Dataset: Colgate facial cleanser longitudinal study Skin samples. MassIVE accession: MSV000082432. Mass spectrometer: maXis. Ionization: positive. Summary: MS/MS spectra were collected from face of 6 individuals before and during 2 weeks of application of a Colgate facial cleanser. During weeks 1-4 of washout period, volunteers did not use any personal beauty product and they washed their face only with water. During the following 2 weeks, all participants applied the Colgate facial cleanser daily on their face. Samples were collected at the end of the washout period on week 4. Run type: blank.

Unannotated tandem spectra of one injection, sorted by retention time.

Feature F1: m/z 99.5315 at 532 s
(99.0924; 1.000)

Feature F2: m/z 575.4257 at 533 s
(97.0674; 0.133);(317.1718; 0.186);(319.1858; 0.610)
(320.1911; 0.393);(321.1972; 0.230);(412.3644; 0.111)
(557.4564; 0.117);(572.3900; 0.133);(573.4142; 0.419)
(575.4230; 1.000)

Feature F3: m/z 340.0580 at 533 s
(109.0941; 0.180);(153.1255; 0.186);(166.0502; 0.260)
(169.0843; 0.198);(191.0172; 0.210);(301.1614; 0.150)
(335.1781; 0.141);(338.1089; 0.272);(338.3390; 0.254)
(340.0594; 1.000)

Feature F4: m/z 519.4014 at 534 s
(127.0740; 0.074);(189.0885; 0.062);(219.1309; 0.067)
(221.1536; 0.110);(233.1150; 0.673);(234.1125; 0.099)
(235.1256; 0.269);(424.4777; 0.061);(517.3851; 1.000)
(519.3949; 0.374)

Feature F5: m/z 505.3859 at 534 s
(87.0442; 0.120);(99.0475; 0.147);(177.1303; 0.091)
(221.1614; 0.125);(249.1430; 0.099);(487.2510; 0.092)
(503.2851; 0.126);(503.3669; 0.111);(503.3942; 0.092)
(505.3807; 1.000)

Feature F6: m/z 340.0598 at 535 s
(119.0831; 0.216);(149.1370; 0.213);(174.1134; 0.309)
(202.1103; 0.373);(225.0474; 0.185);(251.1070; 0.239)
(311.1950; 0.153);(321.3177; 0.178);(338.3456; 0.309)
(340.0565; 1.000)

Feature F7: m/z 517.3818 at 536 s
(93.0704; 0.229);(160.1179; 0.254);(203.1463; 0.210)
(221.1507; 0.200);(235.1269; 0.375);(261.1448; 0.402)
(320.2106; 0.359);(350.2477; 0.212);(429.7900; 0.210)
(515.3506; 1.000)

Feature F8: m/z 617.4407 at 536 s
(281.2436; 0.076);(331.1678; 0.050);(333.1704; 0.138)
(411.3617; 0.152);(412.3641; 0.053);(535.3989; 0.051)
(614.4408; 0.050);(615.4195; 0.105);(615.4545; 0.092)
(617.4393; 1.000)

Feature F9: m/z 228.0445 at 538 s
(97.0654; 0.091);(109.0978; 0.115);(119.0826; 0.021)
(186.9590; 0.090);(187.1089; 0.050);(189.0694; 0.097)
(193.1508; 0.091);(228.0433; 1.000)

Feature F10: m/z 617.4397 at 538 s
(206.1050; 0.043);(213.1203; 0.066);(284.2168; 0.040)
(333.1604; 0.055);(334.1695; 0.057);(405.3462; 0.058)
(409.3447; 0.054);(614.4302; 0.055);(615.4266; 0.222)
(617.4424; 1.000)

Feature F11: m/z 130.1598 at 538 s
(121.9687; 0.567);(130.1602; 1.000)

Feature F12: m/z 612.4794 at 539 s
(167.1080; 0.184);(195.1017; 0.153);(229.1072; 0.178)
(275.1650; 0.178);(293.1755; 1.000);(311.1873; 0.178)
(577.4545; 0.470);(578.4492; 0.252);(595.4633; 0.244)
(612.4858; 0.408)

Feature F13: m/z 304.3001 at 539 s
(171.1013; 0.130);(176.0972; 0.169);(213.2214; 0.114)
(233.1173; 0.232);(249.3028; 0.054);(263.1938; 0.151)
(285.2011; 0.111);(286.9957; 0.130);(302.2016; 0.220)
(304.2982; 1.000)

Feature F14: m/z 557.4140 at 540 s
(167.1036; 0.310);(209.1200; 0.530);(210.1198; 0.226)
(299.1606; 0.411);(301.1701; 0.587);(313.2682; 0.240)
(495.3952; 0.207);(539.4284; 0.374);(555.4028; 0.706)
(557.4178; 1.000)

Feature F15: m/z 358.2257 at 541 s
(98.9767; 0.158);(116.9823; 0.152);(139.9962; 0.234)
(158.0116; 0.377);(171.1178; 0.132);(176.0282; 0.253)
(181.0262; 1.000);(199.0414; 0.207);(205.1948; 0.221)
(243.2202; 0.132)

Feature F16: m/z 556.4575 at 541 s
(101.0575; 0.279);(195.1390; 0.245);(209.1162; 1.000)
(225.1560; 0.350);(273.1396; 0.336);(301.1748; 0.820)
(521.4149; 0.820);(539.4408; 0.479);(540.4326; 0.373)
(556.4568; 0.553)

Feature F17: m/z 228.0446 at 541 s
(129.0983; 0.096);(176.0202; 0.080);(228.0450; 1.000)

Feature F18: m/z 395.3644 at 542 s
(156.1364; 0.622);(161.1327; 0.689);(179.1817; 1.000)
(195.1358; 0.711);(253.0682; 0.566);(312.3167; 0.556)
(349.3096; 0.722);(379.3211; 0.711);(393.2890; 0.800)
(393.3726; 0.578)

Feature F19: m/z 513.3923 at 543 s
(183.1393; 0.098);(189.1638; 0.290);(191.1774; 0.628)
(203.1787; 0.603);(229.1869; 0.137);(261.1831; 0.113)
(263.1982; 0.361);(453.3805; 0.217);(511.3446; 0.103)
(513.3986; 1.000)

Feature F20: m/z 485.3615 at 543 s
(97.0662; 0.078);(133.0850; 0.085);(136.0829; 0.089)
(139.1067; 0.095);(199.1454; 0.095);(201.0881; 0.193)
(223.1113; 0.078);(233.1565; 0.086);(483.3979; 0.095)
(485.3650; 1.000)

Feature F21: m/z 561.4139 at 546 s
(186.0649; 0.081);(193.1221; 0.096);(211.1225; 0.086)
(243.1730; 0.067);(251.1635; 0.066);(291.0283; 0.068)
(521.4181; 0.070);(559.3987; 0.123);(559.4328; 0.094)
(561.4137; 1.000)

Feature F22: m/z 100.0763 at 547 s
(100.0735; 1.000);(100.1118; 0.798);(100.4159; 0.027)
(100.4523; 0.045)

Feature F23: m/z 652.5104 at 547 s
(183.1014; 0.213);(209.1230; 0.200);(267.1601; 0.228)
(279.1609; 0.196);(297.1696; 0.402);(361.2378; 0.742)
(379.2473; 1.000);(380.2578; 0.214);(411.3554; 0.184)
(652.5110; 0.556)

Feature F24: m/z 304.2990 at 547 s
(85.1031; 0.129);(199.1467; 0.170);(219.1405; 0.175)
(249.1525; 0.140);(250.1892; 0.112);(259.9120; 0.167)
(287.2413; 0.121);(289.2704; 0.148);(302.1426; 0.148)
(304.2992; 1.000)

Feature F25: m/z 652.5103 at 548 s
(167.1004; 0.219);(183.1007; 0.241);(267.1569; 0.408)
(297.1689; 0.428);(361.2339; 1.000);(377.2321; 0.231)
(379.2443; 0.729);(411.3577; 0.567);(412.3634; 0.217)
(652.5098; 0.591)

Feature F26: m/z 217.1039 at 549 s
(97.9866; 0.190);(164.9597; 0.251);(169.9882; 0.141)
(180.1084; 0.152);(183.0598; 0.053);(217.1053; 1.000)

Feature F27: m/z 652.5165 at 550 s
(209.1145; 0.328);(223.1326; 0.203);(267.1597; 0.346)
(279.1620; 0.175);(343.2200; 0.185);(361.2365; 0.559)
(379.2478; 1.000);(380.2578; 0.267);(411.3657; 0.236)
(412.3555; 0.168)

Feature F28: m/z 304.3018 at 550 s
(91.0527; 0.183);(133.0840; 0.120);(181.1181; 0.212)
(199.1706; 0.110);(243.1293; 0.073);(257.0706; 0.177)
(270.1919; 0.078);(287.1539; 0.136);(302.1563; 0.144)
(304.3056; 1.000)

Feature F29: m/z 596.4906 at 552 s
(167.1051; 0.078);(183.1013; 0.052);(195.0998; 0.144)
(213.1101; 0.052);(277.1805; 0.175);(278.1813; 0.094)
(295.1887; 1.000);(296.1923; 0.201);(411.3598; 0.322)
(412.3614; 0.037)

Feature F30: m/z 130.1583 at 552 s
(121.9650; 0.155);(130.1602; 1.000)
